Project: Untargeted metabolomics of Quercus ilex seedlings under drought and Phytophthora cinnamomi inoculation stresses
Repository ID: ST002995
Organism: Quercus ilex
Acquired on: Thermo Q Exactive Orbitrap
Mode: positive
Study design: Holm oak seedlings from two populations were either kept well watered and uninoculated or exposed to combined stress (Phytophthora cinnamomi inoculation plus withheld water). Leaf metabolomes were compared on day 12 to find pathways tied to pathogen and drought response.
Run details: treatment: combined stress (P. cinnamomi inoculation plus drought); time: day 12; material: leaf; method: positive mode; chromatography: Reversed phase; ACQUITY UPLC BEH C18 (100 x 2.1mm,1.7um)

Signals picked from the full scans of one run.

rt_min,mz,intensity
9.61,333.1730,1.6e6
9.61,339.1900,1.3e6
9.63,293.2083,4.4e6
9.63,285.2420,1.5e6
9.63,271.2262,9.5e5
9.70,318.2399,7.0e6
9.70,296.2580,1.9e6
9.70,235.1664,1.3e6
9.71,647.3391,4.5e6
9.71,431.2548,1.9e6
9.71,225.1820,1.1e6
9.71,391.2625,8.9e5
9.71,332.1554,8.4e5
9.72,365.2656,1.2e6
9.72,339.2500,8.0e5
9.75,310.2371,6.4e6
9.75,280.2631,2.8e6
9.75,411.0930,2.3e6
9.75,231.1587,2.0e6
9.75,107.0489,1.6e6
9.75,495.3437,1.2e6
9.76,290.2322,3.1e6
9.76,311.1613,2.0e6
9.77,284.3307,3.5e6
9.77,317.2081,1.9e6
9.77,361.2342,1.2e6
9.79,224.0558,2.3e6
9.80,295.2246,1.5e6
9.80,111.1166,1.4e6
9.80,304.2478,1.3e6
9.80,353.3019,9.9e5
9.81,313.2344,3.1e6
9.81,310.1684,2.8e6
9.81,199.1689,2.7e6
9.81,264.1719,1.9e6
9.81,349.2706,1.8e6
9.81,467.3487,1.5e6
9.81,209.1896,9.4e5
9.83,324.2142,4.0e6
9.83,172.1329,1.3e6
9.83,194.1152,1.0e6
9.84,497.3593,6.8e6
9.84,319.2238,3.1e6
9.84,315.1561,2.5e6
9.84,357.2605,2.2e6
9.84,279.2313,2.0e6
9.84,351.2500,9.6e5
9.84,457.3668,9.1e5
9.85,320.2555,4.5e6
9.87,269.2082,2.1e6
9.87,287.2213,1.7e6
9.87,401.2866,1.6e6
9.87,445.3129,1.2e6
9.87,298.2737,1.0e6
9.87,355.3675,9.7e5
9.88,242.2837,1.6e6
9.88,395.2761,1.2e6
9.88,493.3280,1.1e6
9.88,351.2864,8.0e5
9.89,425.2138,7.2e6
9.89,647.3392,4.3e6
9.89,499.3752,2.7e6
9.89,311.1259,1.5e6
9.89,403.2321,1.1e6
9.92,402.3571,5.8e6
9.92,371.3261,2.4e6
9.92,335.2574,2.2e6
9.92,405.2604,1.7e6
9.92,467.3487,8.3e5
9.94,449.2866,1.5e6
9.94,335.2188,1.3e6
9.95,322.2712,6.1e6
9.95,493.3126,1.4e6
9.95,282.2788,1.4e6
9.96,537.3389,1.2e6
9.98,107.0489,5.2e6
9.98,195.1015,2.8e6
9.98,149.0595,1.5e6
9.99,591.2708,5.8e6
9.99,325.1621,3.3e6
9.99,485.2867,2.0e6
9.99,293.2083,1.0e6
10.00,397.2918,6.5e6
10.00,518.3234,6.3e6
10.00,320.2556,6.1e6
10.00,104.1068,4.0e6
10.00,540.3052,4.0e6
10.00,278.6389,3.2e6
10.02,249.1821,1.7e6
10.02,350.2295,8.9e5
10.02,515.3199,8.6e5
10.03,299.2577,5.1e6
10.03,322.2712,4.8e6
10.03,476.2764,2.8e6
10.03,437.3405,1.7e6
10.03,455.3513,1.6e6
10.03,343.2216,1.5e6
10.03,490.3882,1.4e6
10.03,319.2239,1.4e6
10.03,535.2868,8.8e5
10.04,140.0679,2.4e6
10.04,307.2603,2.0e6
10.04,589.3403,1.4e6
10.04,329.1716,8.3e5
10.06,332.2555,9.2e5
10.06,116.9822,8.3e5
10.07,274.2137,4.4e6
10.07,194.1148,2.6e6
10.07,252.2317,1.7e6
10.07,325.2132,8.5e5
10.07,149.0070,8.5e5
10.08,532.3473,7.9e6
10.08,553.2764,5.0e6
10.08,497.3101,4.4e6
10.08,599.2728,3.5e6
10.08,335.2573,3.3e6
10.08,261.2209,2.3e6
10.08,307.2239,1.4e6
10.10,262.2137,3.8e6
10.10,240.2317,2.9e6
10.10,493.3282,1.4e6
10.10,499.3753,1.3e6
10.11,518.3233,8.0e6
10.11,540.3058,4.3e6
10.11,278.6387,4.1e6
10.11,483.3801,1.8e6
10.12,312.3619,4.1e6
10.12,476.2764,2.5e6
10.12,333.2758,1.2e6
10.12,298.2137,8.6e5
10.14,313.2732,1.0e6
10.14,293.2083,9.9e5
10.15,465.3331,1.1e6
10.16,481.3645,1.0e6
10.16,283.2239,8.0e5
10.18,701.3708,6.9e6
10.18,532.3473,6.1e6
10.18,553.2765,3.7e6
10.18,345.2394,3.5e6
10.18,473.3620,3.3e6
10.18,599.2727,2.7e6
10.18,455.3512,2.1e6
10.18,485.1117,1.6e6
10.18,335.2569,1.5e6
10.18,305.2448,1.4e6
10.18,485.2868,1.0e6
10.18,437.3407,1.0e6
10.19,270.3151,3.4e6
10.20,323.2551,5.6e6
10.20,463.2658,5.3e6
10.20,283.2627,2.5e6
10.20,331.2239,1.3e6
10.20,235.2051,1.1e6
10.20,479.3488,9.3e5
10.22,312.1841,7.1e6
10.22,430.3883,3.6e6
10.22,467.3490,1.0e6
10.22,116.9898,9.1e5
10.23,381.2757,1.1e6
10.23,447.2713,8.8e5
10.24,362.1996,3.5e6
10.24,261.2209,3.5e6
10.24,352.2453,2.3e6
10.26,701.3708,5.1e6
10.26,262.2137,2.8e6
10.26,395.0618,2.6e6
10.26,240.2317,2.1e6
10.26,104.1067,1.8e6
10.26,309.2894,9.8e5
10.27,297.2396,2.7e6
10.28,477.3331,5.9e6
10.28,371.1621,2.1e6
10.28,288.2296,1.5e6
10.28,365.2655,1.1e6
10.28,501.3544,1.1e6
10.30,497.3593,7.2e6
10.30,341.2657,7.0e6
10.30,380.3364,1.8e6
10.30,335.2916,1.2e6
10.31,473.3441,5.7e6
10.31,512.4149,2.0e6
10.31,468.3886,1.9e6
10.31,424.3623,1.6e6
10.31,353.2670,1.6e6
10.31,363.3100,9.5e5
10.32,311.2552,6.2e6
10.32,278.1454,3.5e6
10.32,517.3702,3.2e6
10.32,561.3964,2.2e6
10.32,368.2186,1.7e6
10.32,556.4411,1.1e6
10.32,367.2451,8.6e5
10.32,289.2731,8.5e5
10.34,292.2032,7.8e6
10.34,355.2815,6.5e6
10.34,172.1328,5.3e6
10.34,237.2209,5.2e6
10.34,344.2166,4.5e6
10.34,194.1148,3.8e6
10.34,109.1009,1.4e6
10.34,605.4228,1.4e6
10.35,677.3708,6.9e6
10.35,104.1067,3.6e6
10.35,520.3389,2.4e6
10.35,347.1716,2.4e6
10.36,333.2395,3.5e6
10.36,329.2444,9.3e5
10.36,499.3388,9.0e5
10.38,325.2343,4.3e6
10.38,313.1769,3.9e6
10.38,326.1996,2.0e6
10.38,277.2133,1.7e6
10.38,280.2033,1.0e6
10.38,431.2788,1.0e6
10.38,179.0700,9.8e5
10.38,469.3279,8.6e5
10.38,116.9899,8.3e5
10.38,387.2529,8.2e5
10.39,253.2133,5.6e6
10.39,367.2812,2.6e6
10.39,353.2677,2.2e6
10.39,425.2867,2.1e6
10.40,513.3543,8.3e5
10.40,116.9812,8.1e5
10.42,374.3023,5.1e6
10.42,376.3180,5.0e6
10.42,335.2551,2.8e6
10.42,336.3256,1.3e6
10.42,465.2816,8.3e5
10.43,385.2918,8.2e6
10.43,497.3593,7.9e6
10.43,315.2526,3.5e6
10.44,677.3710,7.6e6
10.44,429.3179,5.9e6
10.44,473.3440,4.2e6
10.44,517.3702,2.9e6
10.44,561.3964,1.8e6
10.44,331.2837,1.8e6
10.44,605.4223,1.3e6
10.44,424.3626,9.7e5
10.44,457.3667,8.6e5
10.46,102.1275,4.2e6
10.46,357.2031,4.2e6
10.46,309.2394,1.5e6
10.46,267.2288,1.2e6
10.47,335.2209,8.4e5
10.48,245.2259,4.4e6
10.48,425.3769,4.4e6
10.48,339.3367,2.3e6
10.48,438.2194,2.3e6
10.48,184.1693,1.7e6
10.48,198.1850,1.5e6
10.48,93.0544,1.3e6
10.48,170.1536,1.2e6
10.48,109.1009,8.6e5
10.50,348.2378,4.1e6
10.50,311.3053,3.5e6
10.50,325.3205,3.3e6
10.50,432.2026,2.7e6
10.50,580.3962,1.9e6
10.50,75.5601,1.9e6
10.50,416.1867,1.5e6
10.50,142.1224,1.4e6
10.51,350.3257,1.8e6
10.51,663.4641,8.9e5
10.52,531.3859,5.5e6
10.52,522.3545,3.6e6
10.52,394.3520,3.4e6
10.52,575.4119,3.2e6
10.52,277.2133,2.8e6
10.52,482.4042,2.6e6
10.52,326.2451,2.5e6
10.52,544.3363,2.4e6
10.52,526.4305,2.3e6
10.52,438.3782,2.3e6
10.52,619.4381,1.5e6
10.52,351.2496,1.4e6
10.52,377.3254,1.4e6
10.52,570.4565,1.3e6
10.52,151.0961,1.1e6
10.52,421.3517,9.0e5
10.52,413.2866,8.7e5
10.52,116.9901,8.2e5
10.54,377.2656,4.3e6
10.54,497.3593,3.5e6
10.54,349.2705,1.3e6
10.54,497.3401,1.2e6
10.54,369.2602,9.0e5
10.55,501.3543,4.8e6
10.55,346.3309,1.9e6
10.55,306.2191,1.7e6
10.55,325.2345,1.2e6
10.56,399.2411,7.3e6
10.56,353.2446,7.0e6
10.56,315.2888,4.5e6
10.56,405.2580,4.3e6
10.56,265.2522,3.2e6
10.56,439.3564,3.1e6
10.56,423.3613,2.0e6
10.56,360.3465,1.8e6
10.56,615.4219,1.7e6
10.57,541.3338,7.4e6
10.57,467.3489,1.8e6
10.59,337.3066,6.1e6
10.59,339.2500,1.7e6
10.59,368.4244,1.0e6
10.59,441.2816,9.9e5
10.59,495.3439,9.8e5
10.60,317.1783,8.0e6
10.60,323.1953,4.6e6
10.61,104.1068,4.1e6
10.61,544.3368,1.3e6
10.61,352.2611,8.9e5
10.61,511.4114,7.9e5
10.63,497.3593,2.7e6
10.63,116.9814,1.0e6
10.64,328.2606,7.3e6
10.64,479.3488,3.9e6
10.64,322.2711,2.1e6
10.64,306.2786,2.0e6
10.64,100.0755,1.1e6
10.65,541.3343,4.4e6
10.65,439.3563,4.0e6
10.65,191.1790,1.4e6
10.65,217.1947,1.1e6
10.67,340.2154,6.7e6
10.67,294.2189,4.3e6
10.67,207.1740,3.3e6
10.68,441.3721,8.1e6
10.68,423.3614,6.6e6
10.68,543.3349,6.5e6
10.68,497.3387,1.6e6
10.68,549.3521,1.4e6
10.68,149.0070,1.1e6
10.68,116.9823,9.4e5
10.71,457.3492,7.2e6
10.71,325.2709,4.5e6
10.71,408.3675,1.9e6
10.71,545.4015,1.7e6
10.71,122.0962,1.2e6
10.71,452.3936,1.2e6
10.71,496.4201,1.2e6
10.71,589.4275,9.6e5
10.71,540.4461,8.0e5
10.72,290.2448,4.3e6
10.72,268.2632,3.5e6
10.72,501.3753,3.4e6
10.72,505.2535,1.1e6
10.73,327.3361,5.6e6
10.73,79.0752,2.8e6
10.73,247.2416,2.2e6
10.75,434.2184,4.1e6
10.75,313.3204,4.1e6
10.75,440.2354,3.8e6
10.75,350.2532,3.6e6
10.75,382.2791,3.2e6
10.75,341.3525,2.9e6
10.75,76.0640,2.9e6
10.75,382.2026,2.6e6
10.75,361.2342,2.2e6
10.75,325.3213,2.2e6
10.75,70.5685,2.0e6
10.75,502.2056,1.9e6
10.75,390.1976,1.8e6
10.75,582.4118,1.8e6
10.75,418.2022,1.7e6
10.75,356.2793,1.3e6
10.76,485.3595,2.1e6
10.77,495.3799,2.1e6
10.79,466.5338,2.0e6
10.81,319.1939,1.4e6
10.81,140.0680,1.3e6
10.81,325.2109,1.1e6
10.81,249.1845,1.1e6
10.84,330.2762,6.7e6
10.84,369.2969,3.5e6
10.84,325.2707,3.3e6
10.84,457.3491,2.5e6
10.84,308.2943,1.8e6
10.86,483.3804,1.9e6
10.86,365.3020,1.2e6
10.89,505.2531,1.1e6
10.89,116.9900,8.9e5
10.90,318.2763,5.1e6
10.90,296.2945,1.5e6
10.90,305.2447,1.4e6
10.90,323.2552,9.1e5
10.92,495.3801,2.2e6
10.94,367.2813,1.3e6
10.96,508.5809,1.6e6
10.97,116.9817,1.2e6
10.97,503.3697,8.3e5
10.98,437.3230,3.4e6
10.98,481.3492,2.7e6
10.98,350.3024,2.7e6
10.98,525.3753,1.7e6
11.01,306.2763,5.6e6
11.01,284.2944,2.7e6
11.04,367.2152,1.4e6
11.04,463.3540,1.1e6
